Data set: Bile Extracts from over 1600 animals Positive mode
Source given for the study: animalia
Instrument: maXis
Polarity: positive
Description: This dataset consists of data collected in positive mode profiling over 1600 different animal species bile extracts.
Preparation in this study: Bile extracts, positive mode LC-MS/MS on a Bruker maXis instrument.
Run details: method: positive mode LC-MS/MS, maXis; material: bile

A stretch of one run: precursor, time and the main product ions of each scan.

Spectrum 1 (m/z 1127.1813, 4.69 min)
mz	height
580.329	100
540.334	71
558.344	54
581.332	37
504.314	34
541.336	26
522.324	26
559.351	18
562.315	15
582.334	13
1012.655	11
505.318	10
523.333	9
683.360	8
542.335	8
560.342	6
990.674	6
148.004	5
563.324	5
1013.662	5
991.679	4
506.300	4
504.238	4
684.369	3
583.338	3
1115.688	3
1014.649	3

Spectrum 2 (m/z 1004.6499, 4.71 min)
mz	height
504.312	100
505.317	35
540.335	33
522.325	32
379.301	11
506.322	11
523.328	9
316.159	9
541.337	9
255.212	6
248.098	5
572.324	4
524.325	4
238.073	4
250.111	4
397.307	3
380.305	3
558.340	3
542.343	3

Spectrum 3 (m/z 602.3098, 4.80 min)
mz	height
602.307	100
600.300	13
566.265	4
566.298	2
564.268	2
600.225	2
312.093	2
490.317	2
512.263	2
597.284	2
340.264	2
489.328	2
568.307	1
282.027	1
548.279	1
596.318	1
126.026	1
509.259	1
599.257	1
189.088	1
568.238	1

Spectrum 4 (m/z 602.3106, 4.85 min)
mz	height
602.310	100
600.289	5
596.299	5
282.038	4
245.159	4
566.293	3
567.291	3
255.210	3
548.271	2
597.282	2
300.043	2
584.282	2
582.290	2
289.190	1
302.041	1
290.185	1
569.292	1
280.044	1
578.295	1
599.273	1
187.107	1
246.149	1
504.312	1
563.265	1
544.279	1
600.208	1
161.108	1
136.040	1
377.225	1
254.190	1
310.000	1
101.028	1
103.033	1
202.136	1
546.210	1
564.282	1

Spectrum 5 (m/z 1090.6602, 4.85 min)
mz	height
558.342	100
504.312	74
540.333	68
522.324	64
238.074	59
559.347	35
397.308	28
505.316	25
541.338	23
523.324	18
455.313	14
255.210	13
560.343	11
379.300	10
239.080	9
415.324	9
398.310	9
506.302	8
580.327	7
273.212	7
220.066	7
524.335	7
542.335	6
456.321	6
622.037	5
524.304	5
602.302	5
126.026	4
523.272	4
250.112	4
502.301	4
397.253	4
266.114	4
540.219	4
399.330	3
240.075	3

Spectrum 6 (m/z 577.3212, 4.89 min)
mz	height
455.312	100
456.318	13
148.006	12
526.299	9
504.313	7
544.301	3

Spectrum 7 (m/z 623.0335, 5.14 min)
mz	height
540.004	100
623.032	90
558.020	36
477.986	36
393.970	24
475.991	24
413.975	17
331.953	16
455.985	14
415.972	14
541.006	13
351.958	12
289.946	10
245.939	7
457.983	7
287.952	6
353.953	6
274.932	6
269.935	5
333.949	5
478.987	5
329.959	5
352.950	5
349.965	5
559.024	5
290.933	5
395.967	4
373.970	4
416.959	4
291.936	4
496.000	4
292.927	4
267.943	4
309.953	3
602.027	3

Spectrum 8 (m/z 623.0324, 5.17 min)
mz	height
540.005	100
623.032	90
477.989	37
558.017	32
393.972	22
475.993	22
455.987	18
413.981	14
351.961	13
331.956	12
415.971	12
289.944	10
541.004	9
457.984	8
353.957	8
333.950	6
478.984	6
125.995	5
559.022	5
290.930	5
311.948	4
269.932	4
329.963	4
291.939	4
373.968	4
349.971	4
395.971	4
602.027	4
292.925	3
519.989	3
287.950	3
391.976	3

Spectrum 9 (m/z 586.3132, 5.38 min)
mz	height
586.310	100
584.282	4
493.293	4
178.182	4
437.212	3
238.988	3
437.170	3
471.331	3
277.109	3
503.266	3
140.076	3
495.299	2
143.045	2

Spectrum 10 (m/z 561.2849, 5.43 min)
mz	height
561.281	100
142.941	55
148.003	10
441.331	10
528.315	6
213.161	4
145.101	4
160.952	4
133.097	4
161.135	3
248.098	3
365.323	3
255.204	3
199.149	3
159.104	3
441.258	2
504.293	2
254.200	2
159.123	2
379.313	2
380.304	2
201.157	2
238.073	2
546.321	2
144.935	2
397.315	2
529.300	2
169.111	2
215.149	2
442.334	2
504.324	2
147.122	2
171.117	2
463.327	2
528.258	2
505.309	2

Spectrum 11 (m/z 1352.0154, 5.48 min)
mz	height
415.319	100
397.308	52
416.322	31
398.312	15
433.329	10
901.675	10
451.341	7
902.678	6
883.667	5
417.325	5
865.656	4
379.298	4
847.643	3

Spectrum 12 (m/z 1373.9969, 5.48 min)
mz	height
473.322	100
474.326	28
923.657	17
924.661	11
471.307	6
475.331	5
925.667	3

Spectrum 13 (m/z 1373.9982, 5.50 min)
mz	height
473.322	100
474.326	29
923.658	12
471.306	10
924.663	7
475.330	5
472.309	3

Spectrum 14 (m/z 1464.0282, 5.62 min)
mz	height
561.294	100
529.266	100
503.333	89
531.274	77
563.298	46
530.270	44
1011.629	38
532.268	35
975.643	35
504.338	31
562.297	31
1013.629	22
533.260	21
539.305	20
471.307	19
976.665	18
1012.625	18
1009.610	15
979.614	15
980.583	14
983.675	13
1012.550	13
981.579	13
561.232	13
979.580	13
564.289	12
534.278	11
531.184	11
978.586	11
984.657	10
1010.660	10
977.671	10
987.629	10
540.307	9
982.611	9
1014.617	9

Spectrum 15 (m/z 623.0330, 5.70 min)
mz	height
540.005	100
623.032	91
477.987	38
558.019	31
393.971	26
475.993	23
455.986	21
415.973	19
413.974	17
541.014	13
331.957	13
351.959	11
289.945	8
204.977	8
291.939	7
457.982	6
352.943	6
373.960	5
478.996	5
125.993	5
395.965	4
290.928	4
353.953	4
559.024	4
311.947	4
476.996	4
269.942	4
333.947	4
394.971	4
248.981	4
329.959	4
539.867	3
391.977	3
493.998	3
287.937	3
435.975	3

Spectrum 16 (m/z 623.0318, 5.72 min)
mz	height
623.029	100
540.005	89
477.993	38
558.016	36
475.996	23
455.992	22
393.968	20
415.979	15
413.977	14
541.011	14
331.954	11
351.962	10
289.947	8
290.928	7
353.957	7
457.990	6
125.995	6
478.982	6
373.970	6
287.948	5
395.974	5
269.933	5
349.967	4
329.958	4
204.971	4
559.025	4
352.950	4
416.964	4
333.944	4
602.029	4
274.938	3
311.954	3
291.938	3
245.939	3

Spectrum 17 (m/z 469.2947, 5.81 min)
mz	height
469.292	100
255.214	23
253.194	15
283.241	14
284.239	12
241.198	12
397.333	11
211.148	11
395.295	10
132.989	8
254.197	8
143.082	8
301.244	8
315.014	8
225.169	8
189.161	7
159.104	7
192.062	7
413.306	7
266.172	6
301.194	6
327.170	6
287.208	6
149.117	6
396.313	6
161.100	6
160.118	6
245.202	6
254.179	6

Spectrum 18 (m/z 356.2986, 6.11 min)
mz	height
340.357	100
340.334	67
106.087	55
147.083	30
152.145	25
102.090	23
104.030	23
233.012	22
177.018	21
233.153	21
315.327	21

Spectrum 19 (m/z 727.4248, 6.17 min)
mz	height
727.422	100
146.988	6
542.486	5
725.521	4
543.493	4
669.408	3
184.074	3
666.477	3
175.090	3
103.040	3
184.050	3
134.991	2
158.973	2

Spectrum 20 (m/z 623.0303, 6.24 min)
mz	height
540.005	100
623.032	89
558.020	36
477.990	36
475.992	23
393.972	22
455.989	19
415.971	16
331.954	15
541.014	11
289.945	11
413.970	11
329.957	7
351.948	7
478.988	6
245.936	6
457.987	6
290.925	5
269.939	5
291.940	5
391.971	5
353.954	4
354.938	4
539.873	4
411.983	4
274.934	4
373.962	4
287.953	4
559.018	4
395.976	4
371.968	4
204.979	4
311.948	3
247.934	3
476.992	3
477.883	3

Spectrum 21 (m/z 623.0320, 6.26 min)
mz	height
540.005	100
623.033	99
477.987	48
558.017	31
393.974	29
475.996	26
455.988	25
331.955	24
415.970	16
413.970	15
541.009	14
289.948	11
329.960	9
478.977	9
351.961	8
373.960	7
559.015	7
457.981	6
333.941	6
287.951	6
269.937	6
416.960	6
411.973	6
349.958	5
353.959	5
395.960	5
290.927	5
245.938	5
291.939	5
391.972	5
539.873	4
602.024	4
267.943	4
493.999	4
456.983	4
292.922	4

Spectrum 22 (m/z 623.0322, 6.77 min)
mz	height
540.005	100
623.028	83
477.990	42
558.017	36
475.995	33
393.971	31
455.989	20
413.980	17
415.973	15
331.954	14
541.012	12
351.963	10
457.985	10
333.943	9
289.944	9
125.992	7
248.984	7
395.967	6
269.943	6
329.954	6
287.949	5
290.928	5
311.947	5
559.030	5
353.956	5
267.939	5
456.987	4
373.961	4
168.008	4
394.983	4
352.952	4
411.985	4
391.968	4
274.932	4
477.002	4
354.943	3

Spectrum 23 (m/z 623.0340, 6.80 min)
mz	height
540.005	100
623.033	85
477.988	41
558.019	39
415.971	25
475.994	25
393.977	25
413.977	21
455.987	20
331.959	19
541.008	17
351.962	12
289.946	9
539.908	7
290.924	6
559.015	6
333.947	6
373.963	6
457.982	5
391.980	5
494.004	5
456.993	5
414.963	5
352.951	5
309.957	5
267.941	5
395.972	5
269.940	5
353.960	5
291.946	4
311.942	4
478.997	4
478.955	4
288.931	4
287.953	4
204.971	4

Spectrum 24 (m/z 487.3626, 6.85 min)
mz	height
487.361	100
148.129	5
305.157	4

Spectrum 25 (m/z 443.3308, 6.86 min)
mz	height
443.331	100
261.126	7
260.074	4

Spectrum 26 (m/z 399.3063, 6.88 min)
mz	height
399.309	100
184.074	6
175.146	6
121.089	5
264.256	4

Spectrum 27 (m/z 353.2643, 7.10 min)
mz	height
184.074	100
264.266	33
265.272	15
264.221	9
124.995	7
105.114	5
184.040	4

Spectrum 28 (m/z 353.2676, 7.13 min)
mz	height
184.075	100
264.274	37
124.999	12
265.262	8
97.100	5
97.070	5
95.077	4

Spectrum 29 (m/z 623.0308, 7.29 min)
mz	height
623.031	100
540.004	93
477.987	42
558.016	30
475.994	28
393.967	26
455.982	17
331.954	14
541.002	13
351.962	11
415.971	8
413.975	8
353.957	8
457.977	7
289.941	7
274.933	7
329.956	7
559.017	6
204.979	6
602.024	6
395.964	6
269.933	6
476.990	5
125.991	5
349.953	5
540.957	4
373.952	4
245.931	4
493.981	4
287.952	4
290.929	4
285.941	4
333.942	4
478.999	4
475.925	3
311.943	3

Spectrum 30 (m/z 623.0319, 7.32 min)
mz	height
540.007	100
623.034	74
477.987	38
558.016	34
475.992	24
455.984	22
393.967	19
413.978	15
331.950	14
351.963	14
541.009	11
415.963	8
457.985	7
289.944	7
125.994	6
287.944	6
373.959	6
248.979	5
559.027	5
353.949	5
456.991	5
333.950	5
416.954	5
602.023	5
269.935	5
245.930	5
309.949	4
557.931	4
395.969	4
290.931	4
329.957	4
411.981	4
414.981	4
539.789	4
270.976	4
371.970	4

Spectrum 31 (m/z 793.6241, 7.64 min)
mz	height
250.178	100
236.162	40
184.074	24
221.176	23
266.174	23
178.121	19
206.154	18
251.182	12
164.103	8
178.099	8
146.986	8
220.172	7
362.304	7
222.179	7
237.170	6
192.141	6
150.087	6
248.163	6
542.491	5
206.114	5
124.036	5
666.455	4
194.117	4
267.179	4
253.168	4
136.077	3
191.146	3

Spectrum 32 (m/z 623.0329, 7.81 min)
mz	height
540.006	100
623.034	79
477.986	33
393.967	31
475.995	29
558.009	23
455.988	21
413.976	19
415.964	13
331.951	13
541.011	11
289.941	10
287.947	8
457.970	7
352.951	6
478.961	6
353.962	5
329.955	5
354.955	5
351.964	5
200.956	5
290.936	5
245.935	5
435.990	5
416.968	4
309.957	4
395.966	4
311.952	4
373.977	4
394.969	4
204.974	4
557.918	4
559.013	4
226.950	4
415.909	4
291.920	4

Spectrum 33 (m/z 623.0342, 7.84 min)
mz	height
540.006	100
623.032	69
477.987	34
558.016	30
475.988	20
455.986	14
393.956	12
331.952	11
541.015	11
413.964	10
351.962	10
289.945	10
415.967	10
478.989	8
457.982	8
291.939	7
557.960	7
539.895	6
287.950	5
311.945	5
391.980	5
333.945	5
290.916	4
416.959	4
373.990	4
353.961	4
349.948	4
204.973	4
248.987	4
354.945	4
269.923	4
373.955	4
226.953	4
309.948	4
352.942	4
559.037	4

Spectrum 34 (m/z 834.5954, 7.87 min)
mz	height
184.075	100
264.270	58
492.479	20
282.281	12
265.273	11
226.950	9
185.081	8
146.983	7
252.257	6
493.475	6
185.061	5
653.601	4
777.595	4
776.592	4
475.463	4
283.289	4
253.271	4
474.444	4
774.583	4
652.604	4
135.006	3
264.182	3

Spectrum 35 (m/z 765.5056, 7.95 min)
mz	height
184.075	100
638.446	44
514.461	34
697.522	31
515.463	23
698.532	19
639.478	14
638.396	13
185.082	13
226.945	12
639.439	12
200.958	10
697.446	8
186.075	8
146.987	7
516.446	7
336.904	6
699.476	6
242.934	6
220.921	6
761.552	6
158.965	6
699.531	6
218.916	5
638.269	5
146.958	5
294.936	5
582.881	5
251.184	4
364.873	4

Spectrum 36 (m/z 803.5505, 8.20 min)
mz	height
184.074	100
413.264	43
414.269	20
226.951	14
200.955	14
158.971	8
301.123	7
135.001	7
625.525	7
302.147	6
624.575	6
462.861	6
420.907	5
688.315	5
270.973	5
352.912	5
414.227	5
304.868	4
368.889	4
336.941	4
243.947	4
355.194	4
98.982	4
326.917	4
185.081	4
413.176	4
132.970	4

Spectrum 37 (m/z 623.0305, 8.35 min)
mz	height
540.006	100
623.032	84
477.989	45
393.972	38
558.015	26
455.985	21
413.983	18
331.953	18
475.995	18
457.983	15
415.980	14
216.921	13
415.953	13
287.941	12
351.953	12
158.965	10
226.957	10
289.938	9
329.957	9
541.002	8
373.954	8
416.960	7
395.961	7
391.981	7
353.954	6
290.929	6
269.945	6
285.962	6
200.950	6
478.998	6
292.934	5
354.947	5
602.027	5
477.909	5
291.937	5
333.939	4

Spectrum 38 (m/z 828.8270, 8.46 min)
mz	height
184.075	100
226.950	16
185.078	11
352.907	7
420.899	7
216.937	5
216.921	5
184.030	5
218.977	4
134.994	3
146.985	3
200.954	3
362.939	3

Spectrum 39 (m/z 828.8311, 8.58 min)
mz	height
184.073	100
226.955	27
352.911	12
216.920	8
200.959	7
146.989	5
185.072	5
158.960	5
420.893	5
286.973	5
186.080	5
125.006	4
421.883	4
352.806	4
488.891	4
200.932	4
294.948	4
420.797	4
286.957	4
520.855	4
422.928	4
353.905	4
336.920	3
362.934	3
227.952	3
404.898	3

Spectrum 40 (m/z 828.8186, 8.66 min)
mz	height
184.075	100
226.954	27
200.955	13
185.077	10
420.886	9
488.896	8
216.912	7
352.911	6
286.963	6
352.806	5
174.956	5
158.969	5
422.952	5
218.973	4
362.862	4
284.930	4
352.873	4
336.936	4
354.905	3
294.944	3
446.897	3
